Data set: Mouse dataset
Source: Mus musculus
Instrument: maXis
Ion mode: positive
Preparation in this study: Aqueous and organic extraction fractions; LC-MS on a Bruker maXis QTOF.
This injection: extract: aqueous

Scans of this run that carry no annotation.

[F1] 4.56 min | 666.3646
120.080 32
129.102 100
136.075 27
147.078 39
159.090 35
169.137 28
171.112 40
173.128 43
183.109 36
185.126 35
187.143 35
201.123 75
212.103 34
226.117 34
229.157 26
240.130 36
290.082 35
296.196 43
314.203 26
385.250 38
441.233 28
622.031 41

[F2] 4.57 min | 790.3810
136.075 30
169.132 19
197.128 20
201.123 20
235.107 22
242.150 39
259.177 19
272.159 80
273.162 19
276.133 21
350.136 61
370.205 48
387.163 25
389.217 21
419.228 51
420.230 20
472.254 36
489.282 38
517.274 100
518.277 29
660.325 26
788.424 41

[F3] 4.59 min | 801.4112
129.100 20
143.115 45
157.135 20
171.111 73
172.111 21
185.165 19
187.108 22
201.120 26
213.157 20
229.119 22
284.197 100
285.200 24
328.188 31
344.144 18
361.215 34
383.264 18
415.178 34
498.286 25
528.256 20
599.297 24
641.343 23
799.363 64

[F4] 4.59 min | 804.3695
143.117 61
171.111 93
175.119 28
185.164 41
201.084 24
201.121 22
215.135 25
216.100 24
230.115 26
271.065 29
284.195 100
328.188 60
344.146 83
361.214 38
399.219 26
415.181 69
458.216 29
486.216 72
599.301 30
801.354 24
801.416 25
802.437 26

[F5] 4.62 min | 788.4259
101.071 24
136.075 50
169.132 23
171.114 36
197.127 39
201.122 38
214.153 23
226.121 22
231.104 24
242.148 31
259.174 32
272.162 100
276.134 39
350.130 22
370.206 63
371.209 38
419.230 49
472.254 34
489.279 49
517.274 87
518.273 42
788.428 56

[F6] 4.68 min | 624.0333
477.989 4
540.005 10
558.016 4
622.029 100

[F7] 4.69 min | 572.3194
110.072 33
129.102 70
136.077 40
147.079 42
157.133 86
159.087 33
173.128 44
183.146 40
185.130 48
185.165 53
199.105 34
200.135 34
201.124 87
214.119 40
217.135 42
243.136 47
272.170 41
302.151 33
329.188 40
342.203 45
353.214 36
516.290 100

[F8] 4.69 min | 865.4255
120.080 35
129.100 30
157.132 44
173.126 30
185.126 29
201.118 37
217.135 36
229.119 49
279.137 29
300.154 100
334.140 43
344.143 41
376.190 29
413.229 28
414.231 32
528.265 57
562.247 29
633.293 36
647.331 36
675.331 32
746.364 32
865.425 57

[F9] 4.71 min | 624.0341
477.988 4
540.005 10
558.014 4
622.029 100

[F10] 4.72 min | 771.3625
120.080 12
155.081 35
156.086 10
175.119 10
199.107 11
199.180 36
201.086 10
203.117 11
227.175 19
229.148 11
244.166 14
256.089 10
302.151 36
303.149 9
357.185 10
433.193 10
536.199 11
652.302 18
658.277 100
658.784 62
659.281 23
659.776 9

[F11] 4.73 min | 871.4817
120.078 28
132.077 34
201.127 36
229.114 30
229.149 29
235.107 29
243.107 82
300.149 34
312.128 65
314.202 34
330.136 63
425.214 71
426.213 33
443.222 67
530.237 28
539.293 31
556.305 100
608.305 36
625.336 27
626.319 35
643.335 57
871.483 69

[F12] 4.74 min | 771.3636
120.079 19
129.100 16
155.081 39
171.114 13
175.116 16
199.179 46
201.123 13
203.113 10
227.172 17
258.140 12
274.156 10
302.150 79
303.148 13
361.145 15
405.194 11
423.231 25
652.302 23
653.305 12
658.279 100
658.781 73
659.279 39
659.784 13

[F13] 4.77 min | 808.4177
110.074 20
129.101 24
155.083 24
157.134 30
185.128 100
185.164 31
201.122 28
211.138 23
212.100 20
215.140 23
229.124 21
229.153 18
231.095 30
286.134 19
298.210 93
328.187 70
361.220 19
397.273 29
413.236 20
429.197 19
512.305 28
754.420 21

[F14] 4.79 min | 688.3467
104.054 41
110.074 48
120.079 61
129.100 78
136.075 36
155.079 64
159.092 32
185.160 32
187.141 100
197.126 38
199.108 33
201.121 53
215.139 52
235.115 31
239.111 34
242.152 33
244.166 56
310.212 31
316.142 30
343.195 49
392.185 35
531.283 36

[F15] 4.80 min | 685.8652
110.072 47
129.101 74
136.077 58
155.080 79
169.133 56
173.127 39
185.166 40
187.105 54
187.142 100
197.127 68
201.121 61
209.096 38
215.137 99
229.116 49
229.150 44
235.104 39
310.211 59
311.216 38
343.198 41
392.181 40
444.246 43
622.028 66

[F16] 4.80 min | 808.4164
120.082 35
136.077 45
157.132 75
175.118 34
185.127 100
185.162 43
213.085 40
213.154 34
227.173 34
231.092 35
240.134 32
256.124 32
298.210 80
300.155 33
328.186 47
330.168 47
334.145 35
361.219 40
512.300 63
625.386 33
754.434 30
806.413 29

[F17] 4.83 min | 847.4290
129.102 24
136.075 26
186.122 32
187.107 20
201.124 64
213.086 29
215.139 20
229.113 25
231.098 22
255.141 22
260.085 25
272.169 20
283.174 49
330.164 25
441.193 24
459.207 20
515.250 30
532.286 100
533.286 38
614.313 23
731.357 52
732.355 21

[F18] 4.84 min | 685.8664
110.069 60
120.079 73
129.101 64
136.076 59
155.082 46
159.091 51
169.135 45
173.128 46
187.145 38
196.143 33
199.179 37
200.136 33
215.139 41
227.174 34
229.117 64
229.152 58
300.150 42
310.149 32
310.206 56
313.186 39
483.253 37
622.025 100

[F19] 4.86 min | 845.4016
129.100 43
185.162 24
186.124 30
201.127 25
229.098 29
229.131 23
260.087 51
283.174 55
314.126 26
331.126 33
399.230 27
402.161 80
449.184 27
487.250 25
511.267 25
515.245 38
532.288 57
533.284 24
577.291 24
614.305 27
731.359 100
732.350 30

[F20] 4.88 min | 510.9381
110.072 31
120.081 100
121.083 21
129.101 89
136.074 38
171.074 21
171.114 22
171.151 55
175.120 40
183.113 25
199.108 23
199.144 24
201.126 25
207.111 29
211.142 24
244.131 33
274.185 24
283.150 24
322.181 37
385.178 38
426.169 28
435.271 27

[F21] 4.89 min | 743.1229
113.070 15
136.075 42
155.083 13
175.118 30
185.091 22
201.122 55
211.147 13
229.114 16
268.167 24
300.130 15
300.189 13
314.672 44
315.175 40
344.150 24
361.180 17
475.257 13
531.288 25
586.320 14
611.310 18
617.266 14
628.340 100
629.346 69

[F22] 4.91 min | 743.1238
129.100 24
136.075 49
147.111 25
155.080 24
159.089 24
169.096 24
171.079 24
175.117 22
185.091 22
201.122 36
227.100 22
229.115 22
233.095 21
268.168 22
314.673 59
315.171 49
344.145 31
415.183 24
531.287 40
554.248 22
628.336 100
629.333 34

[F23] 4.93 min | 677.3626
110.073 13
120.081 23
129.103 37
155.082 46
171.147 29
183.144 11
199.177 11
201.119 11
216.138 19
237.135 14
288.129 11
297.122 26
302.150 37
303.152 17
314.167 11
360.155 10
363.189 11
366.148 12
427.250 11
451.199 100
452.202 26
622.020 11

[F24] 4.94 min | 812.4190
120.083 23
129.101 39
136.077 38
147.113 44
155.085 26
187.143 44
201.120 31
216.130 26
217.081 26
229.134 30
268.163 20
274.097 23
278.155 35
341.181 25
357.206 21
439.200 21
442.204 29
729.351 21
737.730 25
741.381 20
809.439 21
812.412 100

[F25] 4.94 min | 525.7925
102.059 25
120.080 53
129.102 100
130.085 25
131.082 35
147.108 37
159.076 26
159.111 96
166.086 31
173.124 37
185.128 32
185.164 26
187.111 31
197.127 28
205.117 39
226.116 30
229.151 25
233.169 25
243.136 29
244.130 33
316.137 31
504.291 26

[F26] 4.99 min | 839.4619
120.082 62
129.101 56
169.134 47
183.111 67
201.122 90
215.139 57
221.125 60
226.112 45
229.116 100
246.186 43
288.124 53
330.174 48
357.201 68
385.196 49
410.231 46
413.215 46
476.264 56
493.775 59
513.291 48
529.305 54
577.317 47
613.344 49

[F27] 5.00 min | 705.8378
120.081 75
129.102 100
141.064 61
159.076 90
173.124 43
187.070 72
187.111 49
221.127 61
226.156 47
244.128 58
247.072 57
277.116 50
300.128 49
314.135 42
328.166 42
331.157 64
348.121 40
376.185 41
376.217 42
399.197 44
644.343 56
644.844 40

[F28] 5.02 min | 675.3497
104.049 45
120.079 100
126.054 44
129.103 84
136.076 64
159.094 39
169.134 62
171.147 45
187.145 58
197.127 79
215.101 39
215.135 84
227.175 38
244.123 46
261.123 62
302.153 44
310.211 46
312.155 65
362.170 59
451.212 46
536.238 50
549.253 44

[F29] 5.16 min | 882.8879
158.044 29
203.064 13
231.059 29
250.119 18
256.162 15
273.070 32
388.097 87
389.099 18
438.183 15
473.184 40
501.180 100
502.184 26
572.216 96
573.218 25
582.231 14
643.252 76
644.255 22
756.339 27
757.337 14
811.308 34
812.309 13
855.400 14

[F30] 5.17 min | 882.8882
158.043 24
203.065 18
231.060 51
250.122 16
273.070 37
388.098 100
389.099 26
438.182 30
473.185 51
501.180 99
502.177 40
525.214 22
572.217 97
573.220 46
582.238 21
643.253 89
644.256 27
696.279 19
756.336 20
757.342 16
811.305 32
855.405 18
